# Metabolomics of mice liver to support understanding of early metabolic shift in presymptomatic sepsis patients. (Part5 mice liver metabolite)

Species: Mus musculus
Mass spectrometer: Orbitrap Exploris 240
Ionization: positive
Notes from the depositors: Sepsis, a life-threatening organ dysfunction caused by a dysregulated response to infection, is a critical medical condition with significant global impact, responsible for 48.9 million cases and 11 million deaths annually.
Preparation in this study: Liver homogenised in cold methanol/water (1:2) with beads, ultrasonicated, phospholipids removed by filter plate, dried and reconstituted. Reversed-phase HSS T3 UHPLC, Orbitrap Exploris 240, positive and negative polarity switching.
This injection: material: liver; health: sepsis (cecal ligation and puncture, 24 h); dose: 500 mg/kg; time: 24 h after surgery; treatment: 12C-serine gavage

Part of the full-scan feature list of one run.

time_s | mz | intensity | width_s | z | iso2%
366 | 500.259 | 3.2e5 | 3 | 2 | -
366 | 563.666 | 1.1e5 | 3 | 3 | -
366 | 599.390 | 7.3e5 | 4 | 1 | 7
366 | 610.349 | 9.2e4 | 3 | - | -
367 | 388.254 | 2.7e5 | 3 | - | -
367 | 117.091 | 2.2e5 | 8 | - | -
367 | 574.329 | 1.7e5 | 3 | 2 | -
367 | 203.091 | 8.1e4 | 3 | - | -
367 | 152.128 | 8.1e4 | 7 | - | -
368 | 225.121 | 6.4e5 | 5 | 1 | -
368 | 222.149 | 3.6e5 | 3 | 1 | -
368 | 113.096 | 3.5e5 | 5 | - | -
368 | 158.118 | 3.1e5 | 5 | - | -
368 | 263.142 | 1.7e5 | 3 | - | -
368 | 177.112 | 1.5e5 | 4 | - | -
368 | 235.111 | 9.9e4 | 3 | - | -
368 | 203.139 | 2.4e5 | 5 | - | -
368 | 445.636 | 1.3e5 | 7 | - | -
368 | 254.094 | 1.0e5 | 3 | - | -
368 | 241.095 | 8.0e4 | 5 | - | -
369 | 314.181 | 6.2e5 | 3 | - | -
369 | 297.154 | 4.7e5 | 3 | 1 | -
369 | 227.079 | 1.1e5 | 3 | - | -
369 | 146.060 | 9.2e4 | 3 | - | -
370 | 231.170 | 4.6e5 | 3 | - | -
370 | 229.155 | 2.7e5 | 12 | 1 | -
370 | 282.170 | 2.0e5 | 3 | - | -
370 | 179.128 | 1.5e5 | 4 | - | -
370 | 387.271 | 1.5e5 | 3 | - | -
370 | 295.165 | 1.2e5 | 3 | - | -
370 | 302.218 | 1.1e5 | 3 | - | -
370 | 184.144 | 1.0e5 | 5 | - | -
370 | 708.076 | 3.8e5 | 3 | 3 | -
370 | 531.560 | 2.3e5 | 3 | - | -
370 | 531.309 | 1.8e5 | 3 | - | -
370 | 445.971 | 1.1e5 | 7 | - | -
370 | 690.637 | 6.8e4 | 3 | - | -
371 | 209.138 | 4.3e5 | 3 | - | -
371 | 177.076 | 1.1e5 | 5 | - | -
372 | 267.134 | 4.0e5 | 3 | 1 | -
372 | 237.123 | 3.2e5 | 3 | - | -
372 | 649.346 | 2.3e5 | 3 | - | -
372 | 650.014 | 1.2e5 | 3 | - | -
372 | 166.086 | 8.7e4 | 5 | - | -
372 | 382.227 | 8.4e4 | 3 | - | -
372 | 86.096 | 5.5e5 | 3 | - | -
372 | 171.115 | 1.4e5 | 3 | - | -
372 | 199.097 | 6.9e4 | 5 | - | -
373 | 135.102 | 3.8e5 | 3 | - | -
373 | 374.238 | 2.6e5 | 4 | 1 | -
373 | 73.065 | 2.1e5 | 3 | - | -
373 | 316.176 | 1.5e5 | 3 | - | -
373 | 357.212 | 1.5e5 | 4 | - | -
373 | 173.081 | 1.3e5 | 3 | - | -
373 | 109.101 | 9.4e4 | 4 | - | -
373 | 190.107 | 8.8e4 | 3 | - | -
374 | 432.280 | 1.6e5 | 3 | - | -
374 | 485.811 | 9.0e4 | 8 | - | -
375 | 261.127 | 2.3e5 | 2 | - | -
375 | 657.976 | 1.9e5 | 3 | - | -
375 | 658.176 | 1.6e5 | 3 | - | -
375 | 822.467 | 1.2e5 | 3 | - | -
375 | 822.218 | 1.1e5 | 3 | 2 | -
375 | 658.377 | 1.0e5 | 3 | - | -
375 | 263.141 | 9.1e4 | 5 | - | -
375 | 657.775 | 9.0e4 | 3 | - | -
375 | 658.577 | 7.5e4 | 3 | - | -
376 | 217.155 | 2.8e5 | 3 | - | -
376 | 187.144 | 1.5e5 | 6 | - | -
376 | 170.118 | 1.0e5 | 5 | - | -
376 | 246.170 | 5.9e5 | 3 | 1 | -
376 | 209.138 | 3.6e5 | 4 | - | -
376 | 69.070 | 7.2e4 | 10 | - | -
378 | 690.789 | 6.7e5 | 3 | - | -
378 | 690.588 | 5.6e5 | 3 | - | -
378 | 690.989 | 4.3e5 | 3 | - | -
378 | 862.983 | 3.6e5 | 3 | 2 | -
378 | 690.388 | 3.0e5 | 3 | 1 | -
378 | 575.658 | 2.2e5 | 3 | 3 | -
378 | 862.732 | 2.1e5 | 3 | 2 | -
378 | 330.212 | 1.9e5 | 4 | - | -
378 | 691.190 | 1.9e5 | 3 | - | -
378 | 575.825 | 1.8e5 | 4 | 3 | -
378 | 348.138 | 1.2e5 | 3 | - | -
378 | 575.491 | 1.1e5 | 4 | - | -
378 | 122.096 | 9.9e4 | 4 | - | -
378 | 701.572 | 8.2e4 | 3 | - | -
378 | 701.372 | 6.8e4 | 3 | - | -
379 | 358.207 | 7.2e5 | 3 | 1 | -
379 | 227.175 | 3.7e5 | 5 | 1 | -
379 | 294.861 | 2.8e5 | 4 | 3 | -
379 | 341.181 | 1.4e5 | 3 | - | -
379 | 302.207 | 7.6e4 | 3 | - | -
379 | 217.155 | 3.2e5 | 3 | - | -
379 | 169.086 | 3.1e5 | 4 | - | -
379 | 109.065 | 1.2e5 | 5 | - | -
379 | 204.123 | 1.2e5 | 3 | - | -
379 | 154.123 | 6.5e4 | 5 | - | -
380 | 237.123 | 4.5e5 | 3 | - | -
380 | 183.102 | 4.3e5 | 5 | 1 | -
380 | 199.144 | 1.2e5 | 4 | - | -
380 | 284.170 | 1.2e5 | 3 | - | -
380 | 266.148 | 9.3e4 | 3 | - | -
380 | 267.144 | 8.6e4 | 3 | - | -
380 | 152.020 | 8.3e4 | 4 | - | -
380 | 388.233 | 7.5e4 | 3 | - | -
381 | 318.191 | 2.7e5 | 3 | - | -
381 | 239.137 | 2.5e5 | 4 | - | -
381 | 278.186 | 2.3e5 | 3 | - | -
381 | 259.105 | 1.8e5 | 3 | - | -
381 | 360.202 | 1.0e5 | 3 | - | -
381 | 223.094 | 6.6e4 | 34 | - | -
381 | 456.743 | 2.9e5 | 3 | 2 | -
381 | 418.265 | 2.9e5 | 3 | 1 | -
381 | 503.325 | 2.6e5 | 3 | 1 | -
381 | 172.133 | 1.7e5 | 5 | - | -
381 | 225.110 | 1.5e5 | 8 | - | -
381 | 158.096 | 9.1e4 | 169 | - | -
382 | 252.166 | 2.0e5 | 3 | - | -
382 | 287.081 | 9.1e4 | 3 | - | -
382 | 115.037 | 8.8e4 | 59 | - | -
382 | 211.094 | 6.5e4 | 43 | - | -
383 | 253.164 | 4.1e5 | 3 | - | -
383 | 102.091 | 1.4e5 | 18 | - | -
383 | 265.155 | 1.1e5 | 3 | - | -
383 | 188.152 | 1.5e5 | 3 | - | -
383 | 283.213 | 9.6e4 | 3 | - | -
383 | 634.315 | 8.1e4 | 3 | 3 | -
384 | 120.081 | 2.6e5 | 4 | - | -
384 | 419.775 | 8.4e4 | 3 | - | -
384 | 197.128 | 7.2e4 | 4 | - | -
384 | 237.133 | 5.8e4 | 9 | - | -
385 | 278.232 | 1.4e5 | 4 | - | -
385 | 211.144 | 9.5e4 | 5 | - | -
386 | 418.753 | 1.5e5 | 2 | - | -
386 | 180.066 | 6.7e5 | 3 | - | -
386 | 358.222 | 2.1e5 | 3 | - | -
386 | 374.239 | 1.5e5 | 4 | - | -
386 | 207.099 | 6.2e4 | 3 | - | -
387 | 81.070 | 2.5e5 | 3 | - | -
387 | 202.180 | 2.3e5 | 3 | - | -
387 | 295.165 | 1.8e5 | 3 | - | -
387 | 127.075 | 1.6e5 | 3 | - | -
387 | 202.107 | 1.5e5 | 3 | - | -
387 | 279.134 | 1.3e5 | 3 | - | -
387 | 292.176 | 6.7e4 | 3 | - | -
388 | 104.071 | 6.5e5 | 3 | - | -
388 | 156.102 | 2.2e5 | 3 | - | -
388 | 272.089 | 1.7e5 | 3 | - | -
388 | 216.123 | 1.6e5 | 3 | - | -
388 | 462.291 | 1.0e5 | 4 | - | -
388 | 298.097 | 1.0e5 | 3 | - | -
388 | 174.112 | 7.9e4 | 3 | - | -
388 | 583.377 | 3.5e5 | 5 | 2 | -
388 | 389.588 | 1.6e5 | 6 | 3 | -
389 | 371.228 | 5.9e5 | 3 | 1 | -
389 | 245.186 | 4.2e5 | 3 | - | -
389 | 460.239 | 3.2e5 | 3 | - | -
389 | 328.197 | 1.7e5 | 3 | - | -
389 | 222.149 | 1.4e5 | 5 | - | -
390 | 430.244 | 4.1e5 | 3 | - | -
390 | 258.170 | 1.2e5 | 3 | - | -
390 | 158.118 | 1.2e5 | 6 | - | -
390 | 387.260 | 7.5e4 | 3 | - | -
390 | 263.142 | 2.8e5 | 3 | - | -
390 | 472.324 | 9.7e4 | 3 | - | -
390 | 179.128 | 8.2e4 | 8 | - | -
390 | 218.139 | 6.1e4 | 6 | - | -
391 | 243.170 | 2.0e5 | 3 | - | -
391 | 414.249 | 1.8e5 | 4 | - | -
391 | 191.128 | 7.1e4 | 6 | - | -
392 | 446.260 | 4.6e5 | 4 | 1 | -
392 | 673.357 | 2.8e5 | 4 | 2 | -
392 | 99.044 | 1.6e5 | 6 | - | -
392 | 297.191 | 1.5e5 | 3 | - | -
392 | 314.217 | 1.5e5 | 3 | - | -
392 | 160.133 | 1.1e5 | 4 | - | -
392 | 526.961 | 9.0e4 | 3 | - | -
392 | 157.086 | 7.9e4 | 6 | - | -
393 | 195.088 | 2.2e5 | 4 | - | -
393 | 418.265 | 1.8e5 | 4 | - | -
393 | 514.256 | 1.7e5 | 3 | 2 | -
393 | 217.107 | 1.1e5 | 4 | - | -
393 | 578.952 | 8.4e4 | 3 | 3 | -
393 | 372.202 | 4.0e5 | 3 | - | -
393 | 252.166 | 3.7e5 | 3 | 2 | -
393 | 522.289 | 3.3e5 | 4 | 3 | -
393 | 503.325 | 3.1e5 | 3 | - | -
393 | 417.169 | 2.0e5 | 4 | 1 | -
393 | 253.164 | 1.5e5 | 4 | - | -
393 | 213.073 | 1.2e5 | 3 | - | -
393 | 197.081 | 9.7e4 | 3 | - | -
394 | 504.265 | 1.7e5 | 5 | - | -
394 | 782.931 | 1.0e5 | 3 | - | -
394 | 253.100 | 9.2e4 | 4 | - | -
395 | 223.154 | 2.4e5 | 5 | - | -
395 | 251.139 | 2.4e5 | 3 | - | -
395 | 231.170 | 1.8e5 | 3 | - | -
395 | 304.165 | 9.2e4 | 3 | - | -
395 | 415.253 | 8.7e4 | 6 | - | -
395 | 786.918 | 5.8e4 | 3 | - | -
395 | 874.831 | 2.2e5 | 3 | - | -
395 | 243.170 | 1.9e5 | 3 | - | -
395 | 875.031 | 1.8e5 | 3 | - | -
395 | 875.232 | 1.5e5 | 3 | - | -
395 | 729.193 | 1.4e5 | 3 | 3 | -
395 | 874.630 | 1.4e5 | 3 | - | -
395 | 729.027 | 1.1e5 | 3 | 3 | -
395 | 875.430 | 9.5e4 | 3 | - | -
395 | 239.126 | 5.6e4 | 16 | - | -
396 | 245.186 | 7.5e5 | 3 | 1 | -
396 | 490.286 | 3.5e5 | 3 | 1 | -
396 | 372.223 | 1.9e5 | 3 | - | -
396 | 312.165 | 9.4e4 | 3 | - | -
396 | 177.091 | 7.3e4 | 3 | - | -
397 | 331.989 | 5.0e5 | 3 | 3 | -
397 | 254.094 | 2.9e5 | 3 | - | -
397 | 225.160 | 2.5e5 | 4 | - | -
397 | 497.480 | 1.6e5 | 3 | 2 | -
397 | 274.176 | 1.3e5 | 2 | - | -
397 | 561.299 | 4.8e5 | 3 | 2 | -
397 | 561.048 | 4.3e5 | 3 | 2 | -
397 | 187.096 | 2.8e5 | 3 | - | -
397 | 747.728 | 2.0e5 | 3 | 3 | -
397 | 316.223 | 1.9e5 | 5 | - | -
397 | 111.080 | 1.2e5 | 13 | - | -
397 | 449.241 | 1.1e5 | 2 | - | -
397 | 401.288 | 9.8e4 | 2 | - | -
397 | 302.196 | 8.7e4 | 4 | - | -
397 | 204.123 | 8.7e4 | 6 | - | -
397 | 209.078 | 7.8e4 | 7 | - | -
397 | 99.080 | 7.7e4 | 19 | - | -
397 | 151.075 | 5.7e4 | 17 | - | -
398 | 514.981 | 1.3e5 | 3 | - | -
398 | 314.175 | 1.1e5 | 5 | - | -
398 | 462.291 | 1.0e5 | 4 | - | -
398 | 213.160 | 1.0e5 | 12 | - | -
398 | 194.081 | 9.4e4 | 3 | - | -
398 | 548.291 | 9.2e4 | 3 | - | -
398 | 338.205 | 9.0e4 | 5 | - | -
398 | 136.076 | 7.0e4 | 6 | - | -
398 | 168.066 | 6.5e4 | 5 | - | -
399 | 334.223 | 3.2e5 | 3 | - | -
399 | 262.165 | 3.1e5 | 3 | - | -
399 | 377.146 | 2.3e5 | 3 | - | -
399 | 358.244 | 1.3e5 | 7 | - | -
399 | 664.613 | 9.2e4 | 3 | - | -
399 | 143.107 | 2.4e5 | 25 | - | -
399 | 675.386 | 2.0e5 | 3 | 3 | -
399 | 212.118 | 1.8e5 | 3 | - | -
399 | 350.254 | 1.5e5 | 3 | - | -
400 | 483.761 | 3.2e5 | 3 | - | -
400 | 198.160 | 2.6e5 | 3 | - | -
400 | 160.133 | 1.6e5 | 3 | - | -
400 | 142.123 | 1.2e5 | 3 | - | -
400 | 114.066 | 9.6e4 | 80 | - | -
400 | 604.984 | 9.5e4 | 3 | - | -
400 | 125.016 | 8.3e4 | 3 | - | -
400 | 225.121 | 8.1e4 | 5 | - | -
400 | 97.101 | 7.6e4 | 10 | - | -
400 | 244.154 | 6.8e4 | 6 | - | -
401 | 534.312 | 3.0e5 | 3 | - | -
401 | 416.249 | 2.5e5 | 3 | - | -
401 | 199.126 | 2.1e5 | 18 | - | -
401 | 253.116 | 1.8e5 | 3 | - | -
401 | 715.924 | 1.8e5 | 3 | - | -
401 | 186.112 | 1.5e5 | 3 | - | -
401 | 477.618 | 1.2e5 | 3 | - | -
401 | 724.967 | 7.0e4 | 6 | 2 | -
401 | 231.134 | 6.9e4 | 3 | - | -
401 | 217.155 | 5.1e5 | 3 | - | -
401 | 239.137 | 2.7e5 | 3 | - | -
401 | 428.204 | 2.4e5 | 3 | - | -
401 | 375.130 | 2.1e5 | 4 | - | -
401 | 483.646 | 1.5e5 | 7 | 3 | -
401 | 208.133 | 1.1e5 | 4 | - | -
401 | 804.664 | 1.1e5 | 3 | - | -
402 | 267.180 | 3.0e5 | 7 | - | -
402 | 582.810 | 2.8e5 | 3 | - | -
402 | 209.054 | 2.7e5 | 3 | - | -
402 | 582.559 | 2.3e5 | 3 | 2 | -
402 | 776.410 | 2.1e5 | 3 | 3 | -
402 | 246.066 | 2.0e5 | 3 | - | -
402 | 165.091 | 1.9e5 | 5 | - | -
402 | 179.064 | 1.8e5 | 90 | - | -
402 | 297.127 | 1.7e5 | 3 | - | -
402 | 397.112 | 1.3e5 | 3 | - | -
402 | 506.317 | 1.1e5 | 3 | - | -
402 | 659.859 | 1.1e5 | 3 | - | -
402 | 181.059 | 7.2e4 | 3 | - | -
402 | 263.139 | 6.8e4 | 5 | - | -
403 | 412.210 | 3.2e5 | 3 | 1 | -
403 | 356.192 | 9.9e4 | 2 | - | -
403 | 149.117 | 9.8e4 | 3 | - | -
403 | 148.039 | 9.8e4 | 5 | - | -
403 | 257.149 | 7.9e4 | 8 | - | -
403 | 275.113 | 6.9e5 | 6 | 1 | -
403 | 167.107 | 3.8e5 | 17 | 1 | -
403 | 73.065 | 3.3e5 | 3 | - | -
403 | 679.397 | 1.9e5 | 3 | 2 | -
403 | 393.755 | 1.8e5 | 5 | 2 | -
403 | 129.091 | 1.1e5 | 4 | - | -
403 | 226.144 | 9.8e4 | 3 | - | -
403 | 83.086 | 8.8e4 | 26 | - | -
403 | 324.165 | 8.0e4 | 5 | - | -
403 | 331.079 | 6.9e4 | 5 | - | -
404 | 186.149 | 5.6e5 | 3 | - | -
404 | 315.105 | 5.2e5 | 6 | - | -
404 | 357.215 | 5.2e5 | 3 | 2 | -
404 | 306.191 | 3.6e5 | 3 | - | -
404 | 713.422 | 2.9e5 | 3 | 1 | -
404 | 240.181 | 1.6e5 | 3 | - | -
404 | 578.340 | 1.5e5 | 3 | - | -
404 | 194.025 | 1.2e5 | 4 | - | -
405 | 340.260 | 5.3e5 | 3 | - | -
405 | 206.154 | 4.5e5 | 3 | - | -
405 | 123.117 | 3.4e5 | 3 | - | -
405 | 107.086 | 2.4e5 | 6 | - | -
405 | 209.115 | 2.3e5 | 3 | - | -
405 | 169.122 | 1.4e5 | 4 | - | -
405 | 593.667 | 7.7e4 | 3 | - | -
405 | 271.115 | 7.4e4 | 4 | - | -
405 | 169.133 | 6.6e4 | 4 | - | -
405 | 588.018 | 3.9e5 | 3 | 3 | -
405 | 310.150 | 3.4e5 | 5 | - | -
405 | 251.139 | 2.7e5 | 3 | - | -
405 | 460.275 | 2.1e5 | 3 | - | -
405 | 588.995 | 1.9e5 | 3 | 3 | -
405 | 881.964 | 7.1e4 | 3 | - | -
405 | 588.310 | 6.6e4 | 4 | - | -
406 | 279.170 | 4.9e5 | 3 | 1 | -
406 | 508.729 | 4.2e5 | 3 | 2 | -
406 | 233.102 | 3.6e5 | 5 | - | -
406 | 293.123 | 2.1e5 | 5 | - | -
406 | 606.314 | 1.6e5 | 2 | - | -
406 | 550.343 | 9.3e4 | 3 | - | -
406 | 316.109 | 7.0e4 | 5 | - | -
406 | 253.141 | 6.9e4 | 7 | - | -
406 | 190.086 | 6.0e4 | 9 | - | -
407 | 117.091 | 2.5e5 | 7 | - | -
407 | 346.324 | 2.2e5 | 3 | 3 | -
407 | 173.080 | 1.1e5 | 3 | - | -
407 | 402.270 | 1.0e5 | 3 | - | -
407 | 117.070 | 7.9e4 | 3 | - | -
407 | 725.395 | 7.5e4 | 3 | - | -
408 | 193.143 | 6.4e5 | 5 | 1 | -
408 | 215.125 | 3.5e5 | 6 | - | -
408 | 652.016 | 1.9e5 | 3 | 3 | -
408 | 666.868 | 9.1e4 | 3 | - | -
408 | 782.956 | 7.8e4 | 3 | 3 | -
408 | 783.402 | 7.0e4 | 3 | - | -
408 | 139.123 | 6.3e4 | 3 | - | -
408 | 277.158 | 2.2e5 | 3 | - | -
408 | 188.093 | 2.0e5 | 3 | - | -
408 | 88.022 | 2.0e5 | 4 | - | -
408 | 328.233 | 1.5e5 | 5 | - | -
408 | 311.207 | 1.4e5 | 5 | - | -
408 | 592.690 | 1.1e5 | 3 | - | -
409 | 131.052 | 7.3e4 | 3 | - | -
409 | 283.152 | 5.9e4 | 3 | - | -
410 | 559.984 | 7.1e5 | 3 | 3 | -
410 | 304.696 | 2.6e5 | 2 | - | -
410 | 556.801 | 2.2e5 | 3 | - | -
410 | 504.302 | 1.9e5 | 3 | - | -
410 | 350.218 | 1.5e5 | 3 | - | -
410 | 143.070 | 9.7e4 | 5 | - | -
410 | 839.974 | 9.4e4 | 3 | - | -
410 | 188.128 | 7.4e5 | 3 | - | -
410 | 153.091 | 2.9e5 | 5 | - | -
410 | 152.107 | 2.6e5 | 3 | - | -
410 | 125.096 | 2.4e5 | 20 | - | -
410 | 202.144 | 2.0e5 | 4 | - | -
410 | 142.123 | 1.7e5 | 4 | - | -
410 | 135.080 | 1.7e5 | 3 | - | -
410 | 714.901 | 1.2e5 | 5 | - | -
410 | 203.128 | 1.1e5 | 3 | - | -
410 | 182.118 | 9.7e4 | 3 | - | -
410 | 184.133 | 5.8e4 | 17 | - | -
411 | 232.154 | 3.0e5 | 3 | - | -
411 | 214.144 | 2.2e5 | 3 | - | -
411 | 757.950 | 1.4e5 | 3 | - | -
411 | 154.123 | 1.2e5 | 6 | - | -
411 | 181.084 | 9.3e4 | 3 | - | -
411 | 159.102 | 8.4e4 | 7 | - | -
411 | 213.112 | 6.6e4 | 28 | - | -
411 | 832.959 | 6.4e4 | 3 | - | -
411 | 446.296 | 6.4e4 | 5 | - | -
412 | 795.065 | 2.2e5 | 3 | - | -
412 | 394.180 | 1.7e5 | 3 | - | -
412 | 795.191 | 1.4e5 | 3 | - | -
412 | 793.960 | 1.3e5 | 3 | - | -
412 | 795.316 | 1.1e5 | 3 | - | -
412 | 793.708 | 1.0e5 | 3 | - | -
412 | 139.075 | 8.5e4 | 45 | - | -
412 | 887.611 | 8.5e4 | 3 | - | -
412 | 652.412 | 6.7e5 | 3 | 1 | -
412 | 173.117 | 6.1e5 | 4 | - | -
412 | 514.335 | 5.5e5 | 3 | - | -
412 | 326.709 | 3.7e5 | 3 | 2 | -
412 | 571.356 | 2.8e5 | 3 | - | -
